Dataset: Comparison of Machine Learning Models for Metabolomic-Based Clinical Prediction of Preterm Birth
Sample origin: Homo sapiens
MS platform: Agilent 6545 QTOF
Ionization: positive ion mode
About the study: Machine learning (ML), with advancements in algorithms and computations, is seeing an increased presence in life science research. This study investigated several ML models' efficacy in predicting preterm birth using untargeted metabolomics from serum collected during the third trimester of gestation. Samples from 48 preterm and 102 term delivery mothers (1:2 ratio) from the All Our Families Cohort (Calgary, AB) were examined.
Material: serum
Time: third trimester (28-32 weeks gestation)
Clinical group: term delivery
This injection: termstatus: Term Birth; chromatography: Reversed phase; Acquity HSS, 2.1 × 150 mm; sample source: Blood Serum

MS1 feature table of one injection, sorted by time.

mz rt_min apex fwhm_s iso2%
178.122 8.11 4.4e2 4 -
96.961 8.12 9.0e2 129 -
403.245 8.12 3.6e2 3 -
281.135 8.13 1.1e3 3 -
425.213 8.13 8.5e2 4 -
267.120 8.13 3.5e2 2 -
158.003 8.14 3.0e2 5 -
265.104 8.15 4.3e2 3 -
140.951 8.15 3.1e2 4 -
231.907 8.15 3.3e2 9 -
233.114 8.16 1.0e3 4 -
130.966 8.16 3.2e2 6 -
286.273 8.17 9.0e2 4 -
100.076 8.17 3.0e2 2 -
369.223 8.18 6.3e2 3 -
226.951 8.18 3.5e2 7 -
265.142 8.18 3.0e2 2 -
299.182 8.18 1.5e3 4 -
106.005 8.18 3.3e2 4 -
100.956 8.18 3.0e2 11 -
351.176 8.19 3.9e2 4 -
265.147 8.19 3.8e2 2 -
359.182 8.19 3.3e2 4 -
472.302 8.20 7.5e2 3 -
179.142 8.20 3.0e2 2 -
450.320 8.21 4.7e2 2 -
244.637 8.21 3.7e2 2 -
391.208 8.21 3.6e2 2 -
285.065 8.21 4.3e2 3 -
72.937 8.21 3.8e2 24 -
432.309 8.21 3.7e2 2 -
220.934 8.21 3.0e2 4 -
414.299 8.22 4.3e2 3 -
201.977 8.22 3.0e2 6 -
299.146 8.22 8.4e2 3 -
240.121 8.22 5.0e2 4 -
265.177 8.22 4.3e2 7 -
92.503 8.22 3.5e2 3 -
122.097 8.23 4.1e2 46 -
586.360 8.23 3.5e2 9 -
608.373 8.23 3.1e2 6 -
279.156 8.24 3.7e2 7 -
275.122 8.24 7.2e2 4 -
255.098 8.24 3.5e2 2 -
253.140 8.25 1.1e3 4 -
213.148 8.25 8.1e2 4 -
176.142 8.25 4.4e2 3 -
155.570 8.26 8.0e2 3 -
387.178 8.26 4.7e2 2 -
258.278 8.27 3.6e2 3 -
425.134 8.27 3.5e2 3 -
189.091 8.27 3.3e2 2 -
207.135 8.28 9.5e2 5 -
192.943 8.28 3.3e2 6 -
359.182 8.28 4.1e2 5 -
405.188 8.28 3.2e2 2 -
171.086 8.29 4.7e2 3 -
335.181 8.29 7.5e2 7 -
259.130 8.29 4.9e2 9 -
167.013 8.29 4.4e2 76 -
303.216 8.30 1.0e3 4 -
191.599 8.30 8.8e2 3 -
106.004 8.30 3.6e2 3 -
295.151 8.30 3.0e2 3 -
285.205 8.31 1.2e3 4 -
542.333 8.31 4.6e2 11 -
347.180 8.31 4.0e2 4 -
520.321 8.32 5.0e2 11 -
564.347 8.32 4.2e2 10 -
111.020 8.32 3.2e2 5 -
498.307 8.32 6.1e2 9 -
542.835 8.32 3.5e2 5 -
305.910 8.32 3.4e2 9 -
105.562 8.33 4.1e2 3 -
160.957 8.33 7.4e2 88 -
681.437 8.33 3.0e2 4 -
126.075 8.34 5.7e2 3 -
265.177 8.34 3.3e2 5 -
198.185 8.35 1.3e3 4 -
393.187 8.35 3.9e2 3 -
279.155 8.35 3.3e2 2 -
254.120 8.37 1.8e3 3 -
637.411 8.37 4.7e2 13 -
279.192 8.37 3.8e2 6 -
311.145 8.37 7.1e2 7 -
64.016 8.37 3.4e2 14 -
255.156 8.38 9.1e2 4 -
251.163 8.38 4.8e2 4 -
333.166 8.39 9.9e2 4 -
204.091 8.39 7.9e2 3 -
593.385 8.39 6.7e2 11 -
369.226 8.39 6.3e2 4 -
351.215 8.39 4.9e2 5 -
281.172 8.39 3.5e2 3 -
70.494 8.39 3.3e2 5 -
277.178 8.39 4.8e2 7 -
472.301 8.39 4.7e2 4 -
368.175 8.39 3.6e2 3 -
450.320 8.40 4.8e2 3 -
172.052 8.41 5.3e2 3 -
137.523 8.41 4.3e2 3 -
305.910 8.41 3.2e2 6 -
261.145 8.41 3.0e2 3 -
467.166 8.42 9.4e2 3 -
307.048 8.42 8.9e2 3 -
476.294 8.42 5.0e2 12 -
324.038 8.42 4.0e2 2 -
347.181 8.42 3.1e2 3 -
531.218 8.42 3.0e2 3 -
269.172 8.42 9.8e2 4 -
93.989 8.42 3.2e2 2 -
275.161 8.43 5.1e2 15 -
299.182 8.43 1.0e3 4 -
445.198 8.44 5.2e2 10 -
549.359 8.44 9.1e2 11 -
454.282 8.44 4.4e2 8 -
186.956 8.46 1.2e3 133 -
437.192 8.46 6.7e2 4 -
251.126 8.46 3.6e2 3 -
439.229 8.47 6.1e2 4 -
349.160 8.47 3.1e2 1 -
505.333 8.47 1.2e3 12 -
281.171 8.48 3.8e2 7 -
104.008 8.48 3.5e2 2 -
177.006 8.48 3.0e2 4 -
100.956 8.49 3.4e2 8 -
506.336 8.49 3.2e2 8 -
943.989 8.50 3.5e2 6 -
319.150 8.50 5.6e2 3 -
279.156 8.50 4.6e2 17 -
272.294 8.50 3.7e2 3 -
223.131 8.50 3.1e2 4 -
171.138 8.51 4.3e2 4 -
261.146 8.52 3.1e2 4 -
461.307 8.52 1.3e3 11 -
345.203 8.52 4.6e2 14 -
153.128 8.52 4.1e2 3 -
64.016 8.52 3.7e2 19 -
339.177 8.53 1.1e3 8 -
193.120 8.53 4.8e2 3 -
209.153 8.53 1.3e3 4 -
231.135 8.53 6.1e2 5 -
110.008 8.53 4.0e2 18 -
92.006 8.53 3.0e2 5 -
213.096 8.54 1.4e3 4 -
233.609 8.54 7.4e2 4 -
425.184 8.54 3.8e2 2 -
331.151 8.54 9.5e2 4 -
121.089 8.54 4.5e2 2 -
277.141 8.54 3.7e2 3 -
431.201 8.54 3.3e2 2 -
637.399 8.55 3.3e2 2 -
331.223 8.55 3.0e2 3 -
303.156 8.56 3.7e2 1 -
142.976 8.57 1.5e3 131 -
186.185 8.58 8.3e2 4 -
462.311 8.58 3.4e2 8 -
265.176 8.58 3.2e2 5 -
231.906 8.58 3.0e2 2 -
417.281 8.59 1.3e3 9 -
335.180 8.59 3.2e2 7 -
321.166 8.59 4.7e2 4 -
439.228 8.59 3.7e2 4 -
207.135 8.60 7.2e2 4 -
249.146 8.61 3.5e2 4 -
347.182 8.61 1.7e3 4 -
195.583 8.61 7.0e2 4 -
395.203 8.61 5.6e2 5 -
593.372 8.62 4.0e2 7 -
305.910 8.62 3.5e2 14 -
277.140 8.63 4.8e2 10 -
447.273 8.63 4.2e2 10 -
237.146 8.63 3.9e2 3 -
252.123 8.64 7.0e2 4 -
98.984 8.65 3.9e2 4 -
272.294 8.65 4.3e2 5 -
261.145 8.65 4.1e2 5 -
332.314 8.66 4.6e2 3 -
327.007 8.66 4.1e2 4 -
212.200 8.66 3.0e2 2 -
348.989 8.66 1.6e3 5 -
350.986 8.66 1.4e3 5 -
251.163 8.66 7.6e2 4 -
417.223 8.66 7.0e2 3 -
289.177 8.66 6.1e2 4 -
352.983 8.66 5.5e2 6 -
184.003 8.66 4.7e2 108 -
317.135 8.66 3.9e2 3 -
177.006 8.68 3.1e2 3 -
345.203 8.68 9.6e2 5 -
373.255 8.68 5.3e2 7 -
337.197 8.69 4.0e2 4 -
571.354 8.69 3.5e2 8 -
164.078 8.69 4.0e2 3 -
289.200 8.70 1.7e3 3 -
407.203 8.70 6.2e2 5 -
258.279 8.70 3.3e2 4 -
200.106 8.70 4.7e2 3 -
392.211 8.70 3.1e2 4 -
184.591 8.71 5.4e2 3 -
527.328 8.71 3.6e2 6 -
343.247 8.71 6.1e2 3 -
361.257 8.72 6.1e2 4 -
403.247 8.73 5.4e2 13 -
341.170 8.73 4.9e2 5 -
330.299 8.74 9.2e2 4 -
304.299 8.74 3.6e2 4 -
316.187 8.74 1.3e3 6 -
363.176 8.74 9.4e2 4 -
235.166 8.74 7.4e2 10 -
335.181 8.74 3.6e2 5 -
140.951 8.75 3.3e2 2 -
425.260 8.76 4.4e2 12 -
381.234 8.76 5.4e2 14 -
279.156 8.77 5.5e2 8 -
237.146 8.77 4.2e2 3 -
379.171 8.77 3.9e2 3 -
145.035 8.77 3.1e2 2 -
226.951 8.77 3.0e2 3 -
329.229 8.80 1.5e3 6 -
398.240 8.81 1.3e3 4 -
468.307 8.81 4.3e2 4 -
224.604 8.81 3.9e2 2 -
283.130 8.82 1.1e3 3 -
453.244 8.82 5.3e2 3 -
122.963 8.82 3.6e2 4 -
112.956 8.83 4.6e2 124 -
331.142 8.83 3.9e2 3 -
431.261 8.83 3.0e2 2 -
695.453 8.84 5.2e2 14 -
163.586 8.84 6.5e2 3 -
160.563 8.85 7.6e2 4 -
172.169 8.85 7.4e2 4 -
181.076 8.85 4.1e2 2 -
339.213 8.86 1.6e3 4 -
254.100 8.86 6.1e2 3 -
233.587 8.86 6.6e2 4 -
110.008 8.86 3.3e2 9 -
285.107 8.86 3.1e2 3 -
186.981 8.88 3.0e2 2 -
651.427 8.89 7.6e2 12 -
224.604 8.89 4.6e2 2 -
369.226 8.90 6.1e2 10 -
167.013 8.90 3.8e2 29 -
92.006 8.90 3.2e2 4 -
70.494 8.91 3.8e2 9 -
323.146 8.91 4.1e2 11 -
335.181 8.92 7.4e2 4 -
72.937 8.92 3.2e2 8 -
607.400 8.92 1.0e3 11 -
359.218 8.92 5.6e2 5 -
351.176 8.92 5.1e2 4 -
251.197 8.92 5.0e2 4 -
295.188 8.92 3.0e2 2 -
325.161 8.93 1.4e3 4 -
311.181 8.93 5.4e2 4 -
267.156 8.93 3.9e2 7 -
197.085 8.93 8.3e2 4 -
319.187 8.93 3.9e2 11 -
299.080 8.94 1.4e3 4 -
297.110 8.94 6.0e2 4 -
90.976 8.94 5.0e2 93 -
497.270 8.94 4.2e2 4 -
278.208 8.95 1.1e3 6 -
140.068 8.95 1.1e3 5 -
271.086 8.95 8.0e2 4 -
411.204 8.95 7.8e2 3 -
238.111 8.95 7.7e2 4 -
244.128 8.95 6.0e2 4 -
331.150 8.95 5.5e2 3 -
285.146 8.95 4.7e2 4 -
365.192 8.95 3.9e2 2 -
284.116 8.95 3.8e2 3 -
231.907 8.95 3.0e2 4 -
327.192 8.95 5.4e2 9 -
353.192 8.95 3.6e2 4 -
126.959 8.95 3.0e2 2 -
345.202 8.96 5.4e2 11 -
341.156 8.96 4.1e2 5 -
297.145 8.96 1.2e3 3 -
235.166 8.96 8.9e2 7 -
380.254 8.97 7.0e2 7 -
274.273 8.97 3.0e2 5 -
191.179 8.97 7.1e2 4 -
209.190 8.98 1.7e3 4 -
226.951 8.98 3.4e2 4 -
520.321 8.98 3.0e2 6 -
234.149 8.99 1.1e3 4 -
119.086 8.99 3.7e2 4 -
460.268 9.00 1.4e3 4 -
851.395 9.00 6.2e2 2 -
227.083 9.00 5.4e2 3 -
564.378 9.00 3.7e2 10 -
285.203 9.01 8.1e2 4 -
92.006 9.01 3.2e2 2 -
253.631 9.02 1.2e3 5 -
498.308 9.02 3.9e2 12 -
295.188 9.02 3.1e2 8 -
490.289 9.02 1.0e3 5 -
323.160 9.02 5.7e2 6 -
563.374 9.03 1.3e3 11 -
393.221 9.03 6.5e2 5 -
329.207 9.03 5.5e2 15 -
254.133 9.03 3.0e2 3 -
186.185 9.04 1.2e3 5 -
379.171 9.04 7.6e2 4 -
224.604 9.04 4.1e2 3 -
286.310 9.04 3.3e2 3 -
476.796 9.04 3.3e2 5 -
369.226 9.05 7.7e2 4 -
287.160 9.05 4.4e2 4 -
176.143 9.06 1.5e3 5 -
359.218 9.06 7.3e2 5 -
239.162 9.06 5.1e2 4 -
122.963 9.06 3.7e2 5 -
263.161 9.06 3.3e2 7 -
231.907 9.06 3.6e2 4 -
331.150 9.06 3.2e2 3 -
247.167 9.07 6.3e2 6 -
290.208 9.07 3.7e2 3 -
224.143 9.07 3.7e2 3 -
476.294 9.08 5.8e2 14 -
122.096 9.08 8.0e2 8 -
121.089 9.09 4.1e2 5 -
219.136 9.09 3.1e2 2 -
519.348 9.10 1.7e3 10 -
335.181 9.10 5.1e2 5 -
191.163 9.10 3.7e2 3 -
279.192 9.11 3.8e2 7 -
251.163 9.12 3.5e2 3 -
274.180 9.12 4.7e2 3 -
520.352 9.12 4.3e2 9 -
454.783 9.12 3.9e2 10 -
307.223 9.13 5.1e2 6 -
323.153 9.13 3.4e2 2 -
454.282 9.14 7.6e2 13 -
339.240 9.14 3.8e2 2 -
432.268 9.15 1.1e3 11 -
423.234 9.17 9.7e2 4 -
303.192 9.17 7.0e2 4 -
494.322 9.17 5.6e2 6 -
425.214 9.17 5.4e2 5 -
540.304 9.17 5.1e2 4 -
518.322 9.17 1.5e3 4 -
278.639 9.18 7.1e2 4 -
279.154 9.18 4.2e2 5 -
259.166 9.18 4.1e2 6 -
275.161 9.18 3.3e2 4 -
214.918 9.19 3.5e2 26 -
432.770 9.19 4.9e2 11 -
495.189 9.19 4.2e2 4 -
78.999 9.20 3.2e2 5 -
324.141 9.20 3.0e2 2 -
475.322 9.21 1.7e3 8 -
542.322 9.21 1.3e3 4 -
290.638 9.21 5.2e2 4 -
365.171 9.21 1.7e3 4 -
235.166 9.21 1.1e3 7 -
445.278 9.21 7.7e2 3 -
564.304 9.21 4.9e2 4 -
427.268 9.21 3.7e2 1 -
410.255 9.22 9.7e2 13 -
242.117 9.22 8.2e2 3 -
445.198 9.22 4.6e2 15 -
100.076 9.22 3.4e2 6 -
253.216 9.22 3.2e2 2 -
191.179 9.23 6.7e2 4 -
319.186 9.23 3.6e2 3 -
410.756 9.23 4.6e2 11 -
943.989 9.24 3.2e2 8 -
251.161 9.24 3.3e2 3 -
397.254 9.25 3.2e2 2 -
186.185 9.27 9.0e2 4 -
439.229 9.27 8.2e2 3 -
388.242 9.29 7.9e2 13 -
310.201 9.29 3.9e2 2 -
227.201 9.29 3.9e2 2 -
381.260 9.29 1.7e3 5 -
753.494 9.29 5.2e2 12 -
295.189 9.29 5.2e2 4 -
279.098 9.30 6.7e2 3 -
402.356 9.30 4.3e2 3 -
305.208 9.30 3.5e2 3 -
388.743 9.30 4.7e2 9 -
239.161 9.30 4.4e2 3 -
325.198 9.31 7.7e2 4 -
305.910 9.31 3.0e2 3 -
359.218 9.32 3.8e2 2 -
111.117 9.32 3.5e2 3 -
431.297 9.33 1.1e3 7 -
279.156 9.34 3.3e2 4 -
383.166 9.35 4.0e2 5 -
266.639 9.35 1.8e3 5 -
516.305 9.35 1.6e3 5 -
365.171 9.36 1.5e3 4 -
549.340 9.36 5.1e2 13 -
326.196 9.36 3.6e2 3 -
709.469 9.37 9.2e2 12 -
527.328 9.37 5.8e2 12 -
366.229 9.37 4.1e2 8 -
